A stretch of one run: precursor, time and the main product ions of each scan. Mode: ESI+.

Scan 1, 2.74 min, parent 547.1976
intense [25-100%]	337.1012
moderate [5-25%]	233.0806,337.0424,338.0674,338.1019
faint [0-5%]	233.0275,234.0824,253.0378,291.0233,321.9937,336.1062,336.2779,503.2353,506.2450

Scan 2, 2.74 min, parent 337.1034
intense [25-100%]	227.0630,228.0311,245.1925,291.0700,327.0290

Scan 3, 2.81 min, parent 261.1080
intense [25-100%]	261.1065
moderate [5-25%]	95.0688,196.9686
faint [0-5%]	125.0253

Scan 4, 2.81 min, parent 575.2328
intense [25-100%]	337.0971,365.1300
moderate [5-25%]	261.0885,261.1129,262.1123,316.1338,336.9447,337.0474,338.0990,338.1217,365.0507,366.0935,366.1426,436.0610

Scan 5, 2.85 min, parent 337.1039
intense [25-100%]	337.1041
faint [0-5%]	142.9570,168.8712,282.0922,302.1014,309.0611,323.0895,331.2191,335.1792

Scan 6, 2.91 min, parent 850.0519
intense [25-100%]	807.9086,808.0123
moderate [5-25%]	245.9350,254.9656,287.9876,292.9169,299.9285,543.8643,655.9730,675.9086,807.7370,808.8657,808.9432,809.0109

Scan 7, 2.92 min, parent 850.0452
intense [25-100%]	808.0070,808.9842,850.0453
moderate [5-25%]	248.9294,337.0954,429.8749,503.9603,559.4447,563.9162,583.7963,675.9724,695.9263,807.8254,810.0278

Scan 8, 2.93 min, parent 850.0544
intense [25-100%]	807.8977,808.0027,850.0585
moderate [5-25%]	228.8959,299.9039,340.9070,378.9678,543.8823,583.9701,614.9059,637.2704,675.9834,808.9486,809.0297

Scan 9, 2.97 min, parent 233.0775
intense [25-100%]	233.0763
faint [0-5%]	152.6052

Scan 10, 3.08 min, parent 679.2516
intense [25-100%]	337.1010,365.1331
moderate [5-25%]	338.1084,366.1417
faint [0-5%]	105.0364,163.0787,337.0349,338.0777,365.0146,367.1407,373.0391,391.0794,526.1182

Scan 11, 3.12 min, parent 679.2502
intense [25-100%]	337.1016,365.1354
moderate [5-25%]	365.0674,366.1400
faint [0-5%]	225.9234,338.0911,338.1157,339.0931,340.1078,364.9946,365.2223,366.0970,367.1389,486.1412

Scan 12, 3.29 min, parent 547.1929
intense [25-100%]	337.1048
moderate [5-25%]	233.0783,337.0523,338.1093
faint [0-5%]	187.1236,233.0411,234.0622,311.1367,339.0879,343.0975,365.1398,509.1156

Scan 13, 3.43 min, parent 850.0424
intense [25-100%]	808.0048,850.0547
moderate [5-25%]	227.9300,254.9686,339.8992,411.9467,476.4648,570.2629,593.0711,675.9609,676.9852,807.8340,808.9663,809.0195

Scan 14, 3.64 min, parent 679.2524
intense [25-100%]	337.1010,365.1327
moderate [5-25%]	337.0449,366.1377
faint [0-5%]	105.0580,239.0210,338.0563,338.0923,365.0402,366.0648,485.0762,498.1137

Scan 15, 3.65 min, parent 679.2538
intense [25-100%]	337.1032,365.1345
moderate [5-25%]	338.1045,366.1411
faint [0-5%]	366.0901,367.1448,391.0885,641.3333

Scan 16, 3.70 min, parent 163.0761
intense [25-100%]	105.0260,163.0767

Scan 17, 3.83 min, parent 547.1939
intense [25-100%]	337.1006,338.1089
moderate [5-25%]	233.0787
faint [0-5%]	234.0700,234.0936,247.9290,339.1265,399.0684,406.9616,511.1530

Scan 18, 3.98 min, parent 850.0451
intense [25-100%]	808.0040,809.0231
moderate [5-25%]	175.9874,230.9168,248.9141,299.9239,416.9447,563.9210,609.2317,675.9540,807.7290,807.8566,808.9318,810.0160

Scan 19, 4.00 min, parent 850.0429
intense [25-100%]	808.0040,850.0381
moderate [5-25%]	149.0610,266.9855,299.9200,327.9699,359.9417,601.1353,675.9542,675.9970,695.9938,807.8033,807.8549,809.0297

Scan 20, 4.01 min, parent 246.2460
intense [25-100%]	127.0818,153.0900,207.0526,211.1080

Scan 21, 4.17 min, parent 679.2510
intense [25-100%]	337.1020,365.1366,366.1354
moderate [5-25%]	338.1008
faint [0-5%]	364.0584,367.1042,367.1466

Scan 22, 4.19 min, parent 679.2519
intense [25-100%]	337.0990,365.1340
moderate [5-25%]	338.1103,366.1344,367.1413
faint [0-5%]	273.1569,337.0172,339.0906,340.1099,364.9567,365.0616,493.9886

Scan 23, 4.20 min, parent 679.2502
intense [25-100%]	337.1019,365.1355
moderate [5-25%]	337.0490,338.1067,366.1412
faint [0-5%]	167.0912,336.9934,338.0478,339.1270,367.1358,423.0921

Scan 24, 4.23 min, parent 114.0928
intense [25-100%]	113.9661,114.0897
moderate [5-25%]	114.0670

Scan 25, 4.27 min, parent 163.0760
intense [25-100%]	163.0732
moderate [5-25%]	105.0135,105.0398,105.0712,105.9993
faint [0-5%]	124.9874,127.1688

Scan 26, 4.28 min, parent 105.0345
intense [25-100%]	105.0332
moderate [5-25%]	105.0056

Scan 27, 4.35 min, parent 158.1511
intense [25-100%]	97.0994,102.0872,116.9781,119.9455,139.1044,141.0761

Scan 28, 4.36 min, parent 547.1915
intense [25-100%]	337.1048
moderate [5-25%]	233.0801,338.1036
faint [0-5%]	173.0828,223.2276,234.0345,235.0673,311.0369,312.2001,335.1838,339.1016,509.4938,510.0099,527.4966

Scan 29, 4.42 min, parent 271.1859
intense [25-100%]	271.1843
moderate [5-25%]	201.0345,233.7763,249.0621,257.2342,261.0647,264.9923

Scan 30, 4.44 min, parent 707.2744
intense [25-100%]	365.1325,366.1437
moderate [5-25%]	151.0839,167.0846,233.0685,337.1049,338.0860,366.0922,366.1908,379.2061,393.0923,408.0576,409.0710,527.1162

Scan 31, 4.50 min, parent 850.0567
intense [25-100%]	808.0069,809.0035,850.0444
moderate [5-25%]	319.8371,328.9454,472.9503,523.9695,543.9319,545.8535,563.9680,564.3491,675.9890,676.8837,696.0067

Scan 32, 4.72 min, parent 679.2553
intense [25-100%]	337.1060,365.1360
moderate [5-25%]	338.1062,366.1399
faint [0-5%]	337.0073,367.1476

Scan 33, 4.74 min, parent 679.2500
intense [25-100%]	337.1046,365.1349
moderate [5-25%]	338.1065,365.0685,366.1359
faint [0-5%]	365.0139,367.1100,367.1494,368.1345

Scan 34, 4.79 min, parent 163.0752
intense [25-100%]	105.0300,163.0790
moderate [5-25%]	105.0105

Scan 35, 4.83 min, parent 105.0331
intense [25-100%]	105.0349
moderate [5-25%]	95.0397

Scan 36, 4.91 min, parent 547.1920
intense [25-100%]	337.1053
moderate [5-25%]	233.0810,338.0313,338.1089
faint [0-5%]	161.9878,192.0096,237.0185,261.0677,337.0057,337.0331,339.1116,409.2307,424.0624,484.1310

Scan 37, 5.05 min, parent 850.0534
intense [25-100%]	807.9894,808.9980,850.0524
moderate [5-25%]	184.1226,247.9425,263.9417,317.9254,431.9492,523.9394,675.8860,675.9761,756.9142,807.8020,808.8303

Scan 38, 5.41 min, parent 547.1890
intense [25-100%]	337.1054
moderate [5-25%]	233.0797,337.0374,338.1104
faint [0-5%]	217.9524,234.0880,255.0668,337.9894,339.1149,340.1008,407.0602,510.4448,529.0893,545.2623

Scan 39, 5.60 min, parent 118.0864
intense [25-100%]	117.9306,118.0896
faint [0-5%]	118.2010

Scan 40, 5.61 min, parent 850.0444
intense [25-100%]	808.0098
moderate [5-25%]	228.9111,247.9370,271.8643,287.0258,308.9667,337.1143,360.8798,503.9509,563.9055,627.9747,675.9830,808.9276,809.0152

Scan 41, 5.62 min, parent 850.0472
intense [25-100%]	808.0045,850.0579
moderate [5-25%]	223.1018,337.0891,451.8434,451.9057,523.9396,563.9478,675.9536,675.9974,807.9031,808.9557,809.0104,809.9909

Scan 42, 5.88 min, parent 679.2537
intense [25-100%]	337.1016,365.1343,366.1367
moderate [5-25%]	338.1085
faint [0-5%]	308.2009,338.0408,338.0683,366.0797,411.1821

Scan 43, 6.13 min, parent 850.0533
intense [25-100%]	807.9870
moderate [5-25%]	214.0130,339.9304,362.8478,431.9566,456.9563,474.2332,497.9305,583.9402,675.9871,761.9608,807.8740,809.0116,809.0485

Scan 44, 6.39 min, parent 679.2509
intense [25-100%]	337.1042,365.1374
moderate [5-25%]	338.0868,338.1130,339.1170,366.1414
faint [0-5%]	257.9856,367.1397

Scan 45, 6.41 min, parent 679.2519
intense [25-100%]	337.1036,365.1368
moderate [5-25%]	366.1394
faint [0-5%]	338.1106,365.0608,366.0854,367.1389

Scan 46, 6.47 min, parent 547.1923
intense [25-100%]	337.1055
moderate [5-25%]	233.0759,337.0446,338.1120,339.1057,353.0576
faint [0-5%]	233.0175,241.1931,242.9920,307.1357,339.1352,367.1567,475.9695,526.9080

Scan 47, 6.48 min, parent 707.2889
intense [25-100%]	365.1337
moderate [5-25%]	160.9729,241.9245,337.1032,338.1065,365.0818,366.0824,366.1176,366.1415,397.0319,408.0367,409.0456,446.9366,611.2601

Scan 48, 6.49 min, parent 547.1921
intense [25-100%]	337.1068,338.1025
moderate [5-25%]	233.0832,337.0219,454.9372,526.9948
faint [0-5%]	109.1051,202.9928,249.1470,267.0334,278.9253,339.0961,505.1997,509.4583

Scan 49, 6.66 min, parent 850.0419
intense [25-100%]	807.8552,808.0040,850.0466
moderate [5-25%]	245.9348,250.8936,257.9472,319.9285,337.0942,339.9215,543.9387,675.9866,809.0118,809.1442,809.9764

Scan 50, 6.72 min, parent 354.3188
intense [25-100%]	131.0934,184.0703,239.1290,279.1723,285.2565,308.2823,331.2256,331.3024,332.2062,332.2952,333.2874

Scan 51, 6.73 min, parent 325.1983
intense [25-100%]	325.1947
moderate [5-25%]	249.0475,283.2303,283.2792,284.2747,285.0577,285.2774,304.2746,306.1564,323.1598,323.2702
faint [0-5%]	213.9159,286.2633

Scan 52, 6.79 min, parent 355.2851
intense [25-100%]	331.2920,332.3053,355.2829
moderate [5-25%]	295.0891,303.2946,310.1432,311.0600,315.2998,331.0725,331.1073,331.2170,351.0250,353.1432,353.2878

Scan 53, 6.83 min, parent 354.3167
intense [25-100%]	98.1093,233.1829,264.2712,331.2981
moderate [5-25%]	235.7287,255.0715,275.1164,283.0255,285.1783,295.2630,330.0557,331.7415,332.2735,335.1691

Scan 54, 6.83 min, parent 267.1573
intense [25-100%]	91.9013,123.1205,223.0560

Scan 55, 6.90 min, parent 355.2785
intense [25-100%]	331.2994,355.2741
moderate [5-25%]	307.7971,331.1475,332.1364,332.3041,333.2969,335.2159,349.2218
faint [0-5%]	336.1506

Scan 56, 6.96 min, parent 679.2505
intense [25-100%]	337.1040,365.1355
moderate [5-25%]	338.1036,366.1381
faint [0-5%]	206.2634,338.0500,339.0998,365.0419,367.9784

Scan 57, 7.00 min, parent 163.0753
intense [25-100%]	105.0380,163.0782
moderate [5-25%]	104.9992

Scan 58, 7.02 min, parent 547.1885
intense [25-100%]	337.1031,338.1043
moderate [5-25%]	151.0011,176.9022,232.2431,233.0418,233.0834,238.9458,263.0513,265.1563,337.0168,431.2414,446.1978,482.1863

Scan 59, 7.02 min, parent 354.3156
intense [25-100%]	331.3032,354.3196
moderate [5-25%]	99.0610,132.0853,147.0825,161.0997,265.2724,313.1029,313.2897,313.3096,337.1129,349.1930,352.2464,352.3155

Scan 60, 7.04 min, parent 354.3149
intense [25-100%]	181.1852,253.2840,257.2501,314.2832,330.0602,331.1864,331.3082,332.3099,333.2919,349.3169,350.3076,351.3203,354.3156
moderate [5-25%]	131.0918

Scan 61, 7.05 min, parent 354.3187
intense [25-100%]	313.2972,331.3021,349.3131,354.3231
moderate [5-25%]	89.0450,131.0784,184.0778,217.0760,222.0512,295.0366,305.1696,331.2687,332.2950,352.3553

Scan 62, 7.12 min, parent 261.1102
intense [25-100%]	261.1073
faint [0-5%]	125.0615,155.0002,259.1535,259.2910

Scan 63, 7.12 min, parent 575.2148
intense [25-100%]	261.1035,337.0968,365.1390
moderate [5-25%]	233.0284,262.0484,262.0753,264.1297,265.0954,315.1355,338.1039,339.1972,366.1539,367.1353,389.1210

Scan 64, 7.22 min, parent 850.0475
intense [25-100%]	245.9315,807.9987,850.0423
moderate [5-25%]	221.9445,233.0486,254.9582,365.1237,529.8865,563.9539,676.0059,693.9760,695.9418,724.9652,807.8566

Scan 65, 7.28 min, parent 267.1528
intense [25-100%]	267.1503
moderate [5-25%]	109.0960,204.8020,239.1387,249.1506,258.3056

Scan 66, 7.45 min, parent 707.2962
intense [25-100%]	365.1387,366.1456
moderate [5-25%]	125.0045,184.0725,200.9498,337.1058,338.1301,351.1315,366.1192,367.0856,367.1445,395.0565,704.5880
faint [0-5%]	560.1088

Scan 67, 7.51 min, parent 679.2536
intense [25-100%]	337.1056,365.1343
moderate [5-25%]	338.0994,365.0567,366.1370

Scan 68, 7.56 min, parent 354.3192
intense [25-100%]	331.2684,331.3107,332.3028,349.3156,354.3169
moderate [5-25%]	117.0667,131.0874,167.0801,181.0664,184.0778,187.1563,205.1522,313.2945,343.2816

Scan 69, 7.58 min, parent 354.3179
intense [25-100%]	331.3047,354.3166
moderate [5-25%]	131.0679,131.0897,187.1544,233.0201,233.0474,246.1196,265.2762,271.1061,331.0611,331.2410,332.2959,349.3226

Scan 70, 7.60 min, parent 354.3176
intense [25-100%]	313.2946,331.2561,331.2961,332.3060,354.3129
moderate [5-25%]	95.0245,101.0541,163.0743,293.2128,297.0323,313.2640,320.7253,349.3069,350.3247

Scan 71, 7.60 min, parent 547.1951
intense [25-100%]	233.0700,337.0981
moderate [5-25%]	251.1019,295.2085,336.9948,337.0422,338.1058,338.1367,339.1229,369.0767,375.2562,519.9975,525.3197
faint [0-5%]	388.2268

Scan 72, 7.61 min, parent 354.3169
intense [25-100%]	331.3029,354.3172
moderate [5-25%]	131.0850,149.0995,167.1084,177.0549,233.0797,264.2878,267.1413,313.2850,314.2988,332.2905,334.2968,349.3238

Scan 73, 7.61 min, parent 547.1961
intense [25-100%]	233.0793,337.1027,338.1122
moderate [5-25%]	230.9615,234.0775,247.0975,323.1833,336.1906,337.0639,339.1191,339.3231,521.8631,544.2704
faint [0-5%]	153.0714

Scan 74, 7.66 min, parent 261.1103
intense [25-100%]	261.1090
moderate [5-25%]	95.0420

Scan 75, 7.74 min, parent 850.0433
intense [25-100%]	807.8382,807.9224,808.0115,850.0469
moderate [5-25%]	245.9489,250.8714,283.1726,283.2686,307.9831,311.2901,337.0757,655.8261,675.9892,807.6722

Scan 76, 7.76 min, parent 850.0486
intense [25-100%]	807.9990,809.0135,850.0511
moderate [5-25%]	95.0832,234.9670,249.8970,255.1887,283.2628,366.1059,451.9586,469.9593,560.4973,693.9119,807.8320

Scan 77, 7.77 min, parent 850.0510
intense [25-100%]	807.9551,807.9957,809.0250,850.0514
moderate [5-25%]	95.0861,194.0031,221.1328,230.9318,283.2602,412.9288,534.0731,563.9635,760.3569,808.9562

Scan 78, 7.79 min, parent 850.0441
intense [25-100%]	808.0085
moderate [5-25%]	180.1381,184.9675,283.2624,451.9595,495.0443,543.9794,545.3500,655.9705,676.0058,807.6407,807.9180,808.8779,808.9936

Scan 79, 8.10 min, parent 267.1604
intense [25-100%]	231.0511

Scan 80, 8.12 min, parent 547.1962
intense [25-100%]	337.1074,338.0992
moderate [5-25%]	197.1273,233.0770,234.0811,245.0937,263.0518,267.8732,330.1641,395.3208,529.0972,545.3423
faint [0-5%]	338.0665

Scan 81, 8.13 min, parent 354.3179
intense [25-100%]	331.2981,332.3082,354.3218
moderate [5-25%]	95.0112,115.9618,139.1377,149.0988,163.1098,176.0611,205.0221,222.0460,331.2635,332.2783,349.2952

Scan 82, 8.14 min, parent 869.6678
intense [25-100%]	256.2430,286.9951,337.1023,343.2498,525.3212,540.4236,549.3492,568.2298,568.4137,643.4558,758.0148,802.8420,866.6762,867.6638

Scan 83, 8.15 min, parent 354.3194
intense [25-100%]	331.3044
moderate [5-25%]	97.1003,107.9344,131.0964,176.1200,184.0761,213.0596,222.0544,293.2601,303.2608,313.2982,315.2820,332.3046,352.3481

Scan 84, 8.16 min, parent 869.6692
intense [25-100%]	869.6667
moderate [5-25%]	107.0515,250.1420,255.2375,259.2430,283.2664,337.1054,338.0917,341.2454,407.3293,579.3593,583.9248,852.7321,866.7307

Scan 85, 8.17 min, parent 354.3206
intense [25-100%]	331.3012,332.3079,354.3205
moderate [5-25%]	97.0941,114.0776,147.0642,173.1214,222.0543,248.2160,310.8449,313.2879,314.2822,329.2441,333.2941

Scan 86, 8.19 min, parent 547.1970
intense [25-100%]	337.1071
moderate [5-25%]	229.1492,233.0889,234.0363,313.2905,321.2746,331.3041,338.0439,338.0873,338.1099,427.1747,479.2356,509.3130,529.4306

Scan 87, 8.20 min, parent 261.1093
intense [25-100%]	261.1087
faint [0-5%]	257.7530

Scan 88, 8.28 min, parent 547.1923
intense [25-100%]	337.1017
moderate [5-25%]	135.1171,233.0673,234.0926,305.1107,335.2042,337.0139,338.0174,338.1086,349.1982,358.2068,432.1227,490.4298,544.4598

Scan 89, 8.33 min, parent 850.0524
intense [25-100%]	311.3023,675.9817,807.9778,850.0515
moderate [5-25%]	117.0840,228.9206,255.2468,320.9259,365.1381,533.3596,537.3876,655.9760,807.7270,807.8671

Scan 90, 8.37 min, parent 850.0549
intense [25-100%]	807.9473,807.9944,850.0455
moderate [5-25%]	291.1559,304.9269,312.3065,318.9351,337.0972,339.3268,533.3832,675.7999,807.8622,809.0224,847.5675

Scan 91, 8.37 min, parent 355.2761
intense [25-100%]	355.2727
moderate [5-25%]	297.2921,306.3196,313.2780,330.1425,337.2007,349.3260

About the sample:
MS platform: maXis
Run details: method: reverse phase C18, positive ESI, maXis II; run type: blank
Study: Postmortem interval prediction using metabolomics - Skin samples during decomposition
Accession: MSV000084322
